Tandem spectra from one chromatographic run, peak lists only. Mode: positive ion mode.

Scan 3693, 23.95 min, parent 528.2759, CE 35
269.1250,0.067
286.3249,0.139
357.3300,0.026
371.3481,0.410
381.3495,0.105
382.3253,0.068
399.2762,1.000
437.9167,0.025
483.4234,0.021
500.4904,0.404
510.2430,0.058
511.3470,0.278

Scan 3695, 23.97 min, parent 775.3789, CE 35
345.3022,0.056
355.2191,0.042
385.1393,0.027
394.2040,0.048
398.2607,0.026
446.3199,0.036
452.3209,0.041
453.1108,0.027
459.7000,0.027
490.1870,0.024
491.3219,0.051
504.9760,0.029
506.1561,0.070
514.4003,0.031
523.2894,0.071
524.2736,0.186
531.3268,0.069
532.3701,0.028
541.2809,0.708
542.2286,0.808
559.2720,1.000
560.3659,0.961
561.4142,0.080
562.3266,0.138
657.5907,0.034
730.5641,0.023
740.3527,0.036
757.5235,0.045

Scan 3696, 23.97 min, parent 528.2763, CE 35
241.1589,0.044
269.2694,0.027
286.1589,0.172
326.2233,0.021
371.3529,0.298
381.3300,0.069
382.3189,0.072
399.4329,1.000
483.5650,0.073
492.3226,0.020
496.4578,0.032
500.4636,0.385
507.7131,0.024
510.5669,0.026
511.3263,0.117
512.4481,0.060
519.3871,0.060

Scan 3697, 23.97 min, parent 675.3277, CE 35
269.2659,0.047
270.0927,0.020
286.2519,0.033
372.3615,0.025
400.3788,0.059
500.3110,0.026
501.5099,0.059
511.4244,0.022
512.3303,0.201
513.4775,0.060
528.5894,0.181
529.4016,0.472
530.3402,0.210
531.5089,0.022
546.4565,0.100
547.4229,0.260
548.4316,0.090
617.3289,0.028
641.6310,0.030
642.4948,0.021
658.4843,0.158
659.4888,1.000
660.4468,0.382
661.5008,0.020

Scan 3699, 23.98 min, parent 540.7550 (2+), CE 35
204.0235,0.222
221.8761,0.029
531.7773,0.132
674.4673,0.076
675.6908,0.031
859.4573,0.554
860.4850,0.125
877.5096,1.000
878.6146,0.202

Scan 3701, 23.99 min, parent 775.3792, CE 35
274.1334,0.028
345.0810,0.051
490.1457,0.057
496.1492,0.022
497.4811,0.026
513.3436,0.033
514.2880,0.050
523.2438,0.122
524.3961,0.086
531.2884,0.056
532.3317,0.030
541.2838,0.817
542.3630,0.500
559.2644,1.000
560.2982,0.444
561.3181,0.113
562.2825,0.049
656.3262,0.033
657.3252,0.036
711.5561,0.023
757.4170,0.128
758.4705,0.081

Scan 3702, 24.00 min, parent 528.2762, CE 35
269.1591,0.097
286.1684,0.162
304.1836,0.044
339.3353,0.020
357.1731,0.033
371.3477,0.400
381.4684,0.052
382.2935,0.157
399.2580,1.000
400.0358,0.022
486.5700,0.022
493.2743,0.025
500.4167,0.454
510.3589,0.090
511.4051,0.228

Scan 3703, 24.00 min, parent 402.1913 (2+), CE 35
244.1444,0.139
299.3143,0.173
332.2643,0.343
365.8703,0.029
384.2346,0.107
393.3128,1.000
394.0321,0.088
454.4590,0.052
472.2702,0.602
504.3996,0.304
505.4098,0.022
559.4453,0.165
560.4777,0.062
569.4605,0.050
656.3734,0.273
657.4983,0.028

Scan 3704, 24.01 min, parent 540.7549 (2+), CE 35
186.1516,0.033
204.0274,0.162
205.1190,0.021
221.9371,0.042
445.4180,0.032
469.1476,0.022
523.1207,0.048
531.7694,0.306
533.0744,0.023
674.4711,0.131
675.4773,0.033
859.4929,0.530
860.5247,0.234
877.4348,1.000
878.5782,0.268

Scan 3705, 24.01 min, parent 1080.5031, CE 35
324.3325,0.020
442.2863,0.037
461.4248,0.054
486.1835,0.022
531.1973,0.032
560.2111,0.023
585.3218,0.050
657.7637,0.023
674.4527,0.525
682.4200,0.025
693.2987,0.093
699.5615,0.029
752.4508,0.027
764.4601,0.046
782.3629,0.179
806.3746,0.054
823.5720,0.022
841.4678,0.094
859.4701,0.177
877.4198,0.235
902.6375,0.023
1062.4417,1.000

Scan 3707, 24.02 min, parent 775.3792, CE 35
345.2181,0.040
346.1913,0.022
355.1771,0.023
469.9954,0.028
490.2295,0.057
491.1776,0.021
496.3632,0.035
513.2139,0.024
514.3464,0.029
515.2831,0.025
523.2780,0.127
524.4492,0.112
531.4296,0.044
532.2679,0.053
541.2549,0.762
542.3845,0.462
559.3193,1.000
560.2902,0.608
561.3625,0.121
562.4245,0.082
656.4539,0.028
711.3339,0.022
757.4984,0.129
758.3815,0.045

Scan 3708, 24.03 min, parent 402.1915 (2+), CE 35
148.0482,0.030
235.1715,0.048
244.1413,0.040
281.1354,0.020
299.2373,0.081
332.2336,0.344
373.3537,0.021
384.3198,0.049
393.2865,1.000
472.4187,0.514
504.3206,0.131
505.4096,0.046
559.4376,0.141
560.3370,0.042
569.4960,0.058
656.3548,0.168

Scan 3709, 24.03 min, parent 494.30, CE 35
212.1541,0.059
230.2038,0.217
240.1535,0.087
247.0316,0.229
248.1981,0.484
277.1505,0.024
330.2855,0.025
348.2333,0.372
359.3091,0.021
369.7271,0.052
377.3940,0.039
391.7991,0.110
395.3891,0.101
417.4540,0.032
422.1761,0.061
435.0675,0.051
440.2175,0.024
441.2210,0.061
450.2768,0.036
459.4790,0.072
473.5497,0.054
476.3499,1.000
478.0998,0.062
481.6881,0.097
485.9610,0.047
490.5536,0.025

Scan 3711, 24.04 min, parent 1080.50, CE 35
436.2460,0.022
469.1526,0.031
497.5640,0.034
568.6367,0.025
597.3883,0.034
622.5833,0.077
674.4396,0.604
675.1631,0.031
679.8762,0.032
693.1953,0.069
698.3333,0.029
763.8893,0.024
782.4443,0.362
788.5124,0.028
859.4438,0.175
877.4283,0.029
902.2595,0.027
1062.4839,1.000
1063.1802,0.023

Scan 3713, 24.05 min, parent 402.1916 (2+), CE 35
147.9674,0.042
244.1075,0.102
245.1748,0.031
299.1927,0.205
332.2482,0.349
373.4336,0.037
384.3266,0.145
393.3282,1.000
472.3607,0.604
473.4590,0.023
504.2797,0.172
505.3773,0.036
559.4473,0.103
560.4177,0.056
569.4035,0.091
603.4390,0.033
656.4302,0.278

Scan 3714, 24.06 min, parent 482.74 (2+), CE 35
232.1966,0.043
233.0652,0.064
261.1930,0.112
392.7444,0.111
401.2933,1.000
401.9116,0.235
402.9104,0.118
408.3144,0.156
417.0165,0.411
437.3326,0.045
450.0253,0.046
460.7047,0.102
465.8597,0.232
474.2014,0.646
474.9447,0.524
554.3696,0.083
575.5224,0.170
576.3199,0.171
685.9897,0.046
687.3550,0.101
704.3566,0.460
705.5377,0.248
722.5252,0.082
733.4610,0.068
801.3193,0.180
802.3283,0.119
832.5190,0.587
833.6016,0.308

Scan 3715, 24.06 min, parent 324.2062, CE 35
212.1036,0.038
268.2426,1.000

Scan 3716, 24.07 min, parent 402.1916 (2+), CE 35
147.9511,0.021
235.1400,0.021
299.1740,0.034
300.2603,0.020
332.1949,0.244
333.2764,0.042
384.3336,0.032
393.4241,1.000
472.3340,0.488
473.4015,0.071
504.1049,0.023
505.3545,0.041
560.4601,0.039
569.4158,0.040
656.4169,0.122
657.2194,0.032

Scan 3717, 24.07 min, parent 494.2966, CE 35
147.0878,0.043
212.0990,0.088
213.2143,0.042
219.1635,0.037
230.1478,0.273
231.0631,0.060
246.9638,0.132
248.1613,0.579
249.0506,0.041
348.1055,0.279
395.2729,0.260
395.9620,0.032
401.4695,0.039
427.1168,0.022
432.4679,0.025
441.9974,0.036
458.3822,0.069
459.3813,0.041
469.8821,0.029
476.4229,1.000
477.3694,0.024
478.7480,0.037
480.7696,0.042

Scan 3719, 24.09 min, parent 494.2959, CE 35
152.0937,0.021
185.0292,0.027
187.0266,0.031
212.0369,0.081
213.2192,0.021
230.1504,0.078
231.0454,0.028
246.8970,0.053
248.2126,0.689
249.1615,0.063
330.2551,0.031
348.3478,0.349
392.2507,0.040
392.9309,0.054
395.3266,0.247
401.9764,0.048
403.8627,0.040
429.4594,0.026
458.3692,0.076
471.3640,0.051
473.4417,0.068
476.3932,1.000
481.8779,0.179
482.5092,0.025
483.5886,0.040
485.4808,0.033

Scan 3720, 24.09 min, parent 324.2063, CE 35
212.0847,0.054
268.1760,1.000
306.0262,0.025

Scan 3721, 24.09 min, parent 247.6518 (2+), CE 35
72.0276,0.041
129.0065,0.119
212.1498,0.036
213.1716,0.032
219.1385,0.525
220.0210,0.038
230.2162,0.235
231.1654,0.050
238.6876,0.380
377.2892,0.076
395.3015,1.000
396.2958,0.053

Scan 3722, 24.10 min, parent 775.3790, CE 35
273.9097,0.037
284.3438,0.054
309.9492,0.030
370.3113,0.166
382.4279,0.081
452.1403,0.055
472.3455,0.034
491.1356,0.025
497.2504,0.038
498.4020,0.078
515.6789,0.058
524.5231,0.221
541.7231,0.148
542.5227,1.000
543.4487,0.148
559.1762,0.365
560.3589,0.335
561.4043,0.328
563.4812,0.076
569.3979,0.043
639.5239,0.021
713.3381,0.021
758.5904,0.048
759.6041,0.088

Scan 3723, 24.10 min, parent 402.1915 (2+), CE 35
147.9618,0.029
299.1609,0.041
300.0388,0.020
332.2021,0.367
333.3339,0.037
384.3904,0.078
393.4480,1.000
472.3808,0.506
473.4143,0.065
504.3502,0.034
505.3065,0.046
560.5340,0.048
569.3907,0.040
656.3745,0.165
657.3878,0.037

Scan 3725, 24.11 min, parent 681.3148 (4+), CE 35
627.1519,0.161
631.6662,0.284
829.7444,0.042
835.8839,0.567
841.8182,1.000
853.2520,0.050
1811.9597,0.040
1869.4597,0.100
1908.6671,0.164
1911.8251,0.048
1946.9294,0.029
1950.6207,0.065
1953.8353,0.032
1957.1975,0.061
1960.5857,0.050
1961.6188,0.124
1969.2186,0.201
1970.7582,0.088
1971.5505,0.041
1974.4924,0.281
1978.5699,0.057
1982.6877,0.066
1985.7755,0.031
1987.5223,0.034
1989.6013,0.291
1992.7780,0.028
1994.1969,0.056
1998.6965,0.117

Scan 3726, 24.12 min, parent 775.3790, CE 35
308.0905,0.039
347.1694,0.042
396.3910,0.021
401.1458,0.028
453.3381,0.026
457.8729,0.024
490.1754,0.067
491.4807,0.024
497.2729,0.033
513.6761,0.023
514.5729,0.066
523.3785,0.086
524.2149,0.089
531.4359,0.051
532.4843,0.097
541.3072,0.182
542.2797,0.731
543.4434,0.434
551.6736,0.031
559.1899,0.339
560.2834,1.000
561.3625,0.348
562.3146,0.050
569.3052,0.085
640.4245,0.025
658.6447,0.042
681.0793,0.028
758.6750,0.102

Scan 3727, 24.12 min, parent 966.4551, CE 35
418.1852,0.076
525.1631,0.040
543.6804,0.024
560.3997,0.739
633.2365,0.023
650.5554,0.098
667.6195,0.083
668.4649,0.189
692.3254,0.025
709.3358,0.031
727.0954,0.093
745.3858,0.181
763.4730,0.120
902.5242,0.032
948.4302,1.000
949.1280,0.024

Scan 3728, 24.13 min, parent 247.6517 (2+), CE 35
129.1122,0.081
212.2333,0.059
219.0950,0.655
220.0381,0.083
222.4998,0.021
229.5617,0.042
230.1630,0.356
231.1600,0.031
238.6529,0.562
239.3314,0.051
377.3056,0.043
395.2948,1.000
396.3684,0.249

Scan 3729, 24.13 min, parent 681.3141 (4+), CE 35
627.3068,0.154
631.5887,0.263
822.6343,0.073
835.7468,0.594
836.5524,0.171
841.7458,0.894
842.4644,0.198
1752.4186,0.066
1845.1974,0.065
1869.5548,0.059
1901.9827,1.000
1909.2845,0.062
1931.3771,0.080
1937.9485,0.057
1942.6925,0.089
1958.4329,0.058
1961.1942,0.130
1963.9325,0.108
1968.5510,0.147
1972.9026,0.058
1975.3275,0.825
1977.3820,0.148
1978.5380,0.153
1980.6163,0.066
1983.1365,0.577
1986.2692,0.093
1993.6041,0.432
1998.8103,0.086

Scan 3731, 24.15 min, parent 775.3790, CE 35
345.0643,0.033
470.2584,0.028
490.2896,0.062
513.3459,0.055
523.3574,0.193
531.2668,0.075
541.3469,0.947
559.2333,1.000
561.2222,0.136
656.1999,0.027
739.2865,0.026
757.5012,0.074

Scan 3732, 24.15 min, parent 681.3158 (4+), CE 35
627.0955,0.118
631.5483,0.159
822.7664,0.037
829.9409,0.085
835.5317,0.341
836.1597,0.317
841.8513,1.000
853.2979,0.027
1899.5066,0.042
1903.1683,0.027
1917.0936,0.023
1920.6975,0.273
1939.2198,0.026
1948.4996,0.032
1955.1715,0.032
1957.1854,0.022
1959.3683,0.026
1963.4098,0.034
1965.8225,0.035
1975.0045,0.026
1976.3580,0.023
1980.1239,0.023
1986.6677,0.067
1988.2865,0.255
1990.2863,0.186
1993.0959,0.049
1994.2761,0.025
1997.4362,0.066

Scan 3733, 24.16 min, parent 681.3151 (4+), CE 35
627.0100,0.132
627.7402,0.025
631.8430,0.270
829.9882,0.040
835.9285,0.560
841.8945,1.000
1769.7528,0.036
1880.3070,0.033
1910.9371,0.041
1930.6171,0.058
1947.5618,0.028
1953.1627,0.075
1959.1210,0.300
1961.0831,0.023
1969.4211,0.028
1970.6085,0.082
1971.6368,0.025
1974.2263,0.213
1979.3972,0.039
1980.7574,0.026
1982.8445,0.165
1983.5105,0.212
1989.8529,0.039
1992.6541,0.026
1994.0823,0.027
1996.5763,0.490
1998.2684,0.145

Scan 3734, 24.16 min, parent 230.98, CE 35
142.8589,0.021
159.0039,0.026
171.0470,0.030
185.0082,0.027
186.1922,0.397
186.8311,1.000
189.9072,0.255
208.0919,0.021
212.9051,0.063
213.9695,0.023

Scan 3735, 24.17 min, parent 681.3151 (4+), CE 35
622.7589,0.059
627.1521,0.157
631.6335,0.161
822.8114,0.056
829.8007,0.089
835.6751,0.767
841.7644,1.000
1812.7263,0.051
1875.6619,0.058
1907.1448,0.043
1908.6034,0.173
1912.4044,0.344
1920.2413,0.055
1926.9215,0.117
1933.9457,0.052
1937.4115,0.050
1949.7638,0.048
1960.2372,0.047
1961.8348,0.056
1965.5345,0.067
1967.3734,0.047
1969.8480,0.082
1970.7761,0.174
1986.7076,0.050
1988.6693,0.109
1993.7789,0.131
1999.0717,0.127
1999.9064,0.076

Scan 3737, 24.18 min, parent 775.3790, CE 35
345.0679,0.030
373.3316,0.021
452.1304,0.028
470.2628,0.030
490.3216,0.054
513.3924,0.043
514.3887,0.029
523.2910,0.156
531.4204,0.088
541.3438,0.925
559.3020,1.000
561.3653,0.125
656.3422,0.027
757.4640,0.126

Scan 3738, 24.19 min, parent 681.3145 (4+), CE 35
627.0544,0.156
631.7305,0.188
823.1136,0.049
829.6650,0.055
830.2685,0.033
835.7730,0.485
841.7910,1.000
1840.9047,0.035
1874.4744,0.065
1877.7616,0.060
1892.7020,0.046
1898.3124,0.123
1905.8381,0.047
1914.1232,0.028
1924.6766,0.089
1943.9255,0.044
1960.1537,0.189
1962.8793,0.027
1967.1891,0.091
1968.2629,0.265
1976.3375,0.068
1979.1427,0.064
1983.3292,0.082
1986.1654,0.065
1989.6965,0.050
1993.5465,0.168
1994.6785,0.064
1995.5280,0.083

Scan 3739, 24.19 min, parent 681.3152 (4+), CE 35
627.1445,0.105
627.8281,0.039
631.4450,0.154
829.7110,0.081
835.5347,0.139
836.1385,0.505
841.4018,0.108
842.0396,1.000
847.7086,0.030
1843.1332,0.157
1926.9510,0.075
1929.3026,0.051
1931.8964,0.120
1939.5323,0.059
1941.4729,0.065
1942.7164,0.031
1944.1648,0.085
1945.0204,0.041
1959.3391,0.086
1961.9403,0.057
1967.4574,0.035
1970.2438,0.050
1973.1447,0.044
1982.0436,0.036
1983.5057,0.118
1986.5935,0.047
1989.5487,0.058
1991.4144,0.135

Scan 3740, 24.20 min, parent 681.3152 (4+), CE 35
627.0099,0.263
631.6262,0.138
667.9556,0.028
786.8179,0.030
822.5084,0.048
829.5788,0.050
835.6933,0.594
841.6509,1.000
847.6592,0.048
1931.8176,0.060
1934.2766,0.178
1941.7076,0.041
1943.3240,0.041
1945.1129,0.039
1949.0710,0.077
1955.4113,0.049
1957.4939,0.031
1960.9558,0.147
1962.6326,0.056
1964.4948,0.092
1973.7523,0.056
1979.8915,0.113
1983.4836,0.048
1985.8787,0.054
1989.9596,0.040
1990.8085,0.030
1991.6964,0.049
1996.6393,0.461

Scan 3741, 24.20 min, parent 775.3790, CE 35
346.1907,0.054
412.0493,0.046
431.2858,0.040
452.2630,0.052
472.3173,0.045
479.0494,0.060
488.2680,0.046
490.1703,0.053
491.1796,0.052
492.1608,0.117
496.4931,0.038
514.3945,0.044
524.5161,0.109
525.4886,0.089
532.4570,0.110
533.3475,0.177
541.4518,0.557
542.4315,0.722
543.3286,0.832
559.3342,0.607
560.3282,1.000
561.3798,0.753
562.5252,0.147
563.3539,0.085
713.3598,0.039
728.0094,0.090
758.5817,0.119
759.5089,0.137

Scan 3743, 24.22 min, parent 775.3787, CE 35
345.2143,0.037
440.3683,0.025
470.3710,0.021
490.2875,0.040
513.1449,0.023
515.2603,0.026
523.3315,0.182
531.3442,0.084
541.3322,1.000
559.3689,0.832
561.2903,0.096
656.3420,0.035
757.4332,0.137

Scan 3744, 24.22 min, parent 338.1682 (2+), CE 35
130.0139,0.033
148.0197,0.168
259.1840,0.021
320.1274,0.054
329.1822,0.173
399.3729,0.096
528.3610,1.000

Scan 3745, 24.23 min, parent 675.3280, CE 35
220.0613,0.021
241.0888,0.043
269.2131,0.037
340.2125,0.028
354.1796,0.039
382.3346,0.032
398.3326,0.028
399.4279,0.056
483.5474,0.095
500.3165,0.084
511.3763,0.202
519.3004,0.024
528.4119,1.000
529.4103,0.058
530.2455,0.054
546.4127,0.348
547.3165,0.051
630.6190,0.032
640.3653,0.022
657.2958,0.165
658.4678,0.791
659.4045,0.031

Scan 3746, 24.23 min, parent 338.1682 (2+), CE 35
129.9746,0.042
148.0535,0.214
264.7204,0.031
277.2046,0.034
320.3107,0.060
329.3119,0.319
399.3618,0.088
528.3777,1.000
529.3655,0.372

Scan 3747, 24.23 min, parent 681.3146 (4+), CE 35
627.0135,0.104
631.6040,0.102
632.7709,0.033
822.7626,0.050
829.7421,0.110
835.6731,0.602
841.7229,1.000
1893.8446,0.041
1917.2678,0.036
1920.6903,0.067
1927.9244,0.085
1932.2600,0.085
1938.7839,0.059
1950.7203,0.038
1959.3372,0.036
1962.1044,0.083
1962.8866,0.036
1969.9926,0.096
1973.2321,0.054
1974.2479,0.045
1975.5126,0.097
1976.9178,0.031
1980.7574,0.030
1981.5481,0.088
1993.3575,0.034
1995.5696,0.098
1996.3693,0.032
1997.2303,0.042

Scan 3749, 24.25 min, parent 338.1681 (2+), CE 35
130.0048,0.022
148.0215,0.167
320.1974,0.058
329.1683,0.199
399.3985,0.072
528.3497,1.000

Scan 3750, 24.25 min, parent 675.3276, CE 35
241.1223,0.043
269.3297,0.050
382.1984,0.032
399.2713,0.071
483.5181,0.029
500.3230,0.128
511.3167,0.219
528.3508,0.536
529.2990,0.145
546.3184,0.250
564.8252,0.052
615.1039,0.022
616.2856,0.037
640.3554,0.062
657.5443,0.180
658.4050,1.000
659.4338,0.068

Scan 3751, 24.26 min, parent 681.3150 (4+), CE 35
622.6561,0.029
627.1951,0.163
631.8271,0.239
823.0428,0.030
829.5699,0.058
830.3173,0.040
835.8487,0.803
836.6730,0.143
841.7918,1.000
842.6248,0.301
1873.8046,0.023
1879.8073,0.070
1924.3152,0.024
1931.0461,0.030
1941.5178,0.073
1948.3619,0.031
1965.7240,0.029
1972.7316,0.167
1977.4070,0.040
1978.6935,0.202
1979.6598,0.044
1982.3767,0.031
1983.1825,0.629
1991.1420,0.606
1994.6794,0.215
1996.2147,0.026
1996.8346,0.311
1998.1154,0.036

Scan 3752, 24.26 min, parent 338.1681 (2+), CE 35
129.9885,0.037
147.9501,0.175
277.2021,0.020
320.1530,0.049
320.8007,0.031
329.3600,0.313
399.2833,0.078
528.3614,1.000
529.3391,0.327

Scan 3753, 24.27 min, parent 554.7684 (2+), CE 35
204.0558,0.167
219.0158,0.086
339.8500,0.138
433.1636,0.152
444.3156,0.110
453.2949,0.170
467.4031,0.177
472.5102,0.748
481.4187,0.363
514.1607,0.096
522.9528,0.159
530.3868,0.132
536.7127,0.308
537.3348,0.114
545.2377,0.227
545.8528,0.211
546.5650,0.171
702.4994,0.083
751.7009,0.181
752.6155,0.093
854.7361,0.090
872.2439,0.317
873.4666,0.181
887.4526,1.000
905.4951,0.487
943.4583,0.677
961.1531,0.093
961.8730,0.142

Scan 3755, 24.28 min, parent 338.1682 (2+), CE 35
129.9926,0.035
148.0099,0.180
320.1439,0.049
329.1664,0.205
399.3362,0.058
528.3796,1.000

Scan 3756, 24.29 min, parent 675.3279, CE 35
241.1762,0.039
269.2724,0.050
286.1325,0.089
287.2966,0.023
371.2373,0.021
381.8644,0.023
399.2891,0.089
417.3904,0.037
483.4350,0.065
500.4504,0.071
511.3631,0.217
528.3848,0.520
529.4328,0.044
546.4020,0.357
590.7936,0.029
625.8167,0.041
629.8630,0.029
640.6288,0.068
657.5621,0.238
658.5041,1.000
659.5082,0.132

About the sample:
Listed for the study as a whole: food metagenome, blank sample
MS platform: LTQ-FT (Thermo Fisher Scientific)
Run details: food: Yogurt; organism: food metagenome
Project: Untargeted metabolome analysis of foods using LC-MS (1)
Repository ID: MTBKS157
